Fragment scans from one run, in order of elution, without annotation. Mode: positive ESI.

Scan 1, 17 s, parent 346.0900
54.0378 / 521; 60.0576 / 545; 67.0236 / 618; 94.9296 / 874; 112.8957 / 4910; 114.8929 / 854; 183.1133 / 3076; 190.9170 / 637; 193.9983 / 1133; 196.8075 / 656; 200.8119 / 620; 202.8867 / 722; 210.8934 / 1174; 212.8519 / 1522; 261.9285 / 4004; 346.0865 / 10000

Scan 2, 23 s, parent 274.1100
70.0653 / 247; 84.0809 / 194; 146.0927 / 191; 200.0716 / 176; 215.0942 / 3960; 216.0974 / 247; 256.1288 / 345; 274.1076 / 10000

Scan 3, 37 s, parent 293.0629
58.0655 / 1165; 58.9925 / 421; 70.0654 / 773; 75.0717 / 437; 81.0335 / 690; 84.0809 / 889; 96.0450 / 651; 123.0441 / 575; 125.1522 / 595; 190.1242 / 536; 234.2508 / 526; 274.1505 / 558; 275.1368 / 988; 293.0641 / 10000

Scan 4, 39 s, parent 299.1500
65.0345 / 108; 70.0657 / 150; 85.0287 / 135; 166.0976 / 153; 167.0701 / 151; 193.0089 / 134; 210.8009 / 124; 239.1405 / 136; 241.1042 / 116; 252.1720 / 161; 280.1566 / 134; 281.1536 / 221; 281.1857 / 234; 299.1469 / 10000

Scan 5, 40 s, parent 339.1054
51.9163 / 242; 56.9723 / 233; 70.0655 / 512; 84.0808 / 347; 101.8826 / 280; 117.9200 / 300; 211.1457 / 308; 240.2933 / 331; 339.1054 / 10000

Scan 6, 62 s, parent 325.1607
70.0655 / 185; 92.0574 / 199; 140.1534 / 218; 325.1626 / 10000

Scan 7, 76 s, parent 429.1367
105.0452 / 520; 109.9209 / 454; 173.8027 / 538; 192.0399 / 3601; 307.2850 / 557; 429.1355 / 10000

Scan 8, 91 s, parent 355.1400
52.9055 / 542; 250.0814 / 5434; 258.2913 / 869; 275.8842 / 782; 355.1352 / 10000

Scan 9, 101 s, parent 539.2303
50.9067 / 373; 71.0921 / 427; 85.9929 / 492; 104.9345 / 403; 110.0629 / 452; 117.1497 / 555; 303.0851 / 1710; 354.1736 / 579; 361.1468 / 991; 421.1691 / 1696; 539.2309 / 10000

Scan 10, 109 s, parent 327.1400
75.9346 / 795; 280.1641 / 3316; 300.0935 / 957; 309.1315 / 1007; 309.1676 / 1333; 327.1411 / 10000

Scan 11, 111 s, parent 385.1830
267.1987 / 542; 306.3626 / 555; 360.7203 / 525; 385.1808 / 10000

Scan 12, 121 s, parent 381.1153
54.0314 / 137; 139.0385 / 361; 306.6686 / 180; 381.1137 / 10000

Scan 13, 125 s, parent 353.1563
114.9505 / 306; 275.8988 / 365; 279.7316 / 325; 353.1582 / 10000

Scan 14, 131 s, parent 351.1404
50.9808 / 453; 51.0193 / 372; 54.0407 / 449; 70.0653 / 619; 70.9924 / 451; 74.0937 / 445; 164.2025 / 571; 167.0709 / 647; 185.0810 / 1072; 351.1432 / 10000

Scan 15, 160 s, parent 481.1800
137.0597 / 10000; 167.0703 / 896; 265.0851 / 1224; 285.1129 / 604; 297.1123 / 1870; 315.1219 / 995

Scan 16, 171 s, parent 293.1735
69.0338 / 2577; 71.0494 / 4362; 93.0698 / 3344; 95.0489 / 3924; 95.0853 / 3509; 97.0648 / 2680; 99.0441 / 6711; 105.0701 / 2768; 107.0855 / 4353; 109.0648 / 5058; 111.0803 / 3464; 119.0852 / 4199; 121.1013 / 3305; 123.0437 / 2536; 123.0805 / 8265; 125.0597 / 7215; 125.0959 / 3272; 127.1118 / 2970; 133.1014 / 3773; 135.0801 / 4173; 137.0960 / 2888; 145.1007 / 2601; 147.1166 / 2526; 149.0959 / 4322; 151.0752 / 5206; 153.0911 / 4053; 161.0960 / 2627; 163.1119 / 6731; 165.0911 / 6563; 165.1272 / 2514; 187.1121 / 2608; 189.1278 / 3075; 207.1012 / 5561; 257.1539 / 2398; 275.1649 / 4938; 293.1765 / 10000

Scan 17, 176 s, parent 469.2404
69.0339 / 3601; 70.0655 / 7062; 116.0702 / 4045; 165.0544 / 4608; 181.0508 / 7210; 182.0530 / 8921; 208.0726 / 5180; 211.1113 / 4444; 383.0906 / 4932; 451.2259 / 10000

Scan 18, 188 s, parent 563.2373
227.0589 / 1315; 245.0695 / 4548; 263.0803 / 2074; 301.0953 / 10000; 319.1059 / 4192; 563.2413 / 616

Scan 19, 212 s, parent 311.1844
69.0338 / 3071; 71.0494 / 2747; 81.0700 / 1853; 85.0287 / 1913; 93.0699 / 2605; 95.0492 / 1578; 95.0856 / 1334; 97.0648 / 1425; 99.0440 / 1957; 99.0805 / 2120; 107.0855 / 3904; 109.0647 / 2034; 109.1011 / 1858; 111.0804 / 1665; 113.0595 / 1520; 119.0855 / 1997; 121.1010 / 2019; 123.0808 / 1617; 125.0597 / 2712; 125.0961 / 3779; 127.1118 / 4761; 137.0962 / 1727; 141.0544 / 1337; 145.1013 / 1425; 149.0959 / 1781; 153.0909 / 1530; 155.1066 / 2455; 161.0961 / 2408; 165.0911 / 1517; 167.1069 / 2654; 207.1017 / 2705; 225.1119 / 10000; 275.1647 / 1598; 293.1740 / 3044; 293.2235 / 1727; 311.1831 / 9556

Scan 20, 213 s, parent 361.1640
71.0495 / 1390; 91.0543 / 1501; 93.0699 / 2595; 95.0490 / 1475; 95.0855 / 1461; 97.0647 / 1449; 99.0443 / 2410; 107.0489 / 2238; 107.0853 / 1405; 109.0648 / 1930; 111.0805 / 1388; 121.0646 / 2419; 121.1009 / 1437; 123.0437 / 1598; 125.0597 / 1576; 125.0961 / 1378; 129.0700 / 1381; 135.0805 / 2047; 145.1010 / 1488; 149.0962 / 1664; 151.0749 / 2678; 153.0548 / 2405; 157.0648 / 2360; 161.0599 / 2917; 161.0962 / 2136; 163.0754 / 2440; 165.0912 / 1947; 167.0703 / 8862; 177.0911 / 1675; 181.0859 / 10000; 189.0907 / 8022; 225.0911 / 1825; 257.1189 / 2032; 285.1114 / 3008; 317.1377 / 1688; 361.1621 / 6699

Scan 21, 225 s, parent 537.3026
81.0699 / 724; 82.9345 / 570; 84.0809 / 500; 85.9122 / 521; 95.0492 / 878; 97.0643 / 615; 99.0193 / 602; 121.1012 / 671; 123.0805 / 709; 125.0598 / 605; 125.0961 / 925; 127.1115 / 774; 135.0809 / 584; 137.0960 / 814; 139.0641 / 547; 163.0751 / 662; 179.1064 / 753; 273.0633 / 698; 298.9815 / 567; 537.2990 / 10000

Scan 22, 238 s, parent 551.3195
57.0339 / 642; 59.0497 / 826; 69.0341 / 849; 83.0493 / 958; 95.0493 / 835; 99.0446 / 711; 107.0855 / 760; 121.0650 / 739; 123.0428 / 746; 137.0596 / 1355; 137.0958 / 1004; 138.8236 / 724; 139.0388 / 812; 149.0964 / 855; 151.0384 / 793; 151.1109 / 950; 167.0691 / 1006; 181.0499 / 1587; 209.1538 / 894; 251.1260 / 894; 276.7431 / 695; 356.3954 / 961; 435.2345 / 1171; 490.7140 / 778; 493.2786 / 960; 551.3258 / 10000

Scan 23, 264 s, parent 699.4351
229.0748 / 1028; 247.0856 / 468; 269.1057 / 1975; 287.1171 / 601; 333.1728 / 897; 351.1841 / 1464; 369.1947 / 10000; 370.1982 / 840; 387.2054 / 4321

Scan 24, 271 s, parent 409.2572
55.0547 / 1672; 69.0338 / 1395; 71.0495 / 2041; 79.0545 / 1379; 81.0700 / 2546; 83.0492 / 2325; 85.0650 / 1847; 93.0698 / 2976; 95.0858 / 2405; 97.0650 / 1783; 99.0442 / 4221; 99.0805 / 1479; 107.0855 / 2849; 109.0645 / 2499; 109.1013 / 1462; 111.0804 / 2003; 119.0856 / 3025; 121.1010 / 2313; 123.0804 / 4036; 125.0960 / 4194; 127.1116 / 1699; 135.0803 / 2291; 137.0960 / 2075; 139.0756 / 1482; 145.1013 / 1584; 147.1168 / 1398; 149.0961 / 2874; 153.0912 / 1755; 161.0961 / 1428; 163.1120 / 2198; 165.0911 / 2362; 183.1017 / 2478; 205.1224 / 1597; 249.1469 / 1447; 257.0439 / 3237; 409.2576 / 10000

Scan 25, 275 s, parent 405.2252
71.0494 / 746; 81.0699 / 362; 85.0647 / 306; 93.0700 / 765; 95.0856 / 880; 99.0440 / 763; 99.0803 / 338; 105.0701 / 643; 107.0855 / 1043; 109.0647 / 1019; 109.1013 / 764; 111.0806 / 370; 119.0855 / 695; 123.0806 / 819; 125.0963 / 888; 127.0747 / 572; 127.1120 / 724; 131.0854 / 322; 133.1009 / 368; 135.0807 / 819; 137.0596 / 356; 137.0957 / 366; 145.1010 / 387; 147.0808 / 342; 147.1169 / 364; 149.0965 / 751; 151.0756 / 358; 153.0912 / 334; 161.0962 / 700; 165.0908 / 355; 167.0707 / 295; 175.1119 / 364; 177.0918 / 362; 209.1162 / 316; 369.2063 / 296; 405.2260 / 10000

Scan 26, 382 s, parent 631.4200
125.0961 / 550; 227.1271 / 463; 317.1783 / 4119; 335.1891 / 10000; 336.1932 / 876; 353.1998 / 1941

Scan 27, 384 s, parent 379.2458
55.0547 / 438; 57.0702 / 533; 69.0702 / 1116; 71.0857 / 1483; 79.0545 / 374; 81.0701 / 1322; 93.0700 / 945; 95.0493 / 558; 95.0856 / 1178; 97.0648 / 1488; 97.1010 / 885; 99.0441 / 484; 99.0805 / 938; 105.0695 / 408; 107.0856 / 1332; 109.0648 / 569; 109.1012 / 887; 111.0805 / 545; 119.0854 / 428; 121.1011 / 538; 123.0809 / 447; 125.0595 / 971; 125.0964 / 1000; 133.1015 / 864; 135.0805 / 381; 135.1162 / 462; 147.1165 / 406; 153.0908 / 479; 155.0102 / 1138; 163.1116 / 437; 165.1278 / 368; 167.1067 / 396; 209.1168 / 1029; 343.2261 / 406; 343.2646 / 392; 379.2451 / 10000

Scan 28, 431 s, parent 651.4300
351.1608 / 1163; 353.1774 / 3464; 371.1881 / 10000; 372.1920 / 1090; 651.4224 / 646

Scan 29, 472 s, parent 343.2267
57.0704 / 381; 67.0546 / 3293; 69.0702 / 625; 79.0546 / 483; 81.0701 / 5498; 93.0699 / 525; 95.0856 / 7437; 97.1011 / 473; 105.0700 / 308; 107.0493 / 1018; 107.0854 / 1393; 109.1013 / 4258; 119.0856 / 559; 121.1015 / 1257; 123.1170 / 1658; 133.0647 / 1266; 133.1013 / 446; 135.1172 / 1075; 147.0806 / 464; 147.1162 / 310; 149.1328 / 326; 151.0391 / 6299; 161.0594 / 381; 161.0958 / 341; 161.1325 / 299; 163.1487 / 385; 173.0956 / 373; 175.0757 / 370; 179.0706 / 608; 187.1114 / 334; 189.0922 / 312; 191.0706 / 1959; 307.2058 / 498; 325.2162 / 3257; 343.2240 / 10000

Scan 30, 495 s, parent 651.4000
55.0548 / 3616; 57.0525 / 3475; 57.0704 / 3606; 67.0543 / 3824; 71.0859 / 6007; 71.9375 / 3754; 81.0700 / 7331; 83.0857 / 8592; 97.1010 / 10000; 109.1013 / 8514; 111.0801 / 4366; 125.0961 / 5320; 189.1114 / 4327; 197.0788 / 9577; 211.0944 / 6271; 418.0731 / 5394; 423.1990 / 9620; 580.2190 / 4356

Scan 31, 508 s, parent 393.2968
59.0624 / 567; 67.0546 / 659; 83.0855 / 735; 111.0414 / 724; 139.0347 / 486; 305.2444 / 914; 341.9391 / 572; 346.4229 / 681; 375.3761 / 777; 393.2991 / 10000

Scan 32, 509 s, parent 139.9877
57.9353 / 1931; 74.0967 / 1948; 98.9614 / 765; 116.9719 / 10000

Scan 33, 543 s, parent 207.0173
113.9637 / 475; 115.9641 / 10000; 133.9747 / 3774; 148.0870 / 429; 165.1135 / 726; 165.9912 / 604; 184.0018 / 1558

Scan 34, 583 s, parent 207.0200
115.9640 / 10000; 133.9745 / 4880; 156.9904 / 501; 165.9908 / 602; 184.0014 / 1431

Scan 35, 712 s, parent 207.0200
115.9640 / 10000; 116.9723 / 518; 133.9746 / 3770; 148.0869 / 418; 165.1135 / 631; 165.9909 / 778; 184.0015 / 1254

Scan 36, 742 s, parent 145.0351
62.9296 / 523; 84.9598 / 2805; 97.0078 / 983; 102.9705 / 562; 121.9661 / 2266; 122.0193 / 10000; 126.9555 / 631

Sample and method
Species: Homo sapiens
Instrument: Q Exactive
Sample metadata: treatment: baseline (normal sleep); method: C18 reverse phase, positive mode, Q Exactive; time: visit 2; extract: ethanol-water (9:1); material: stool
Title: ONR Primary - Stool
Tags: metabolomics, GNPS, Humans, Sleep
MassIVE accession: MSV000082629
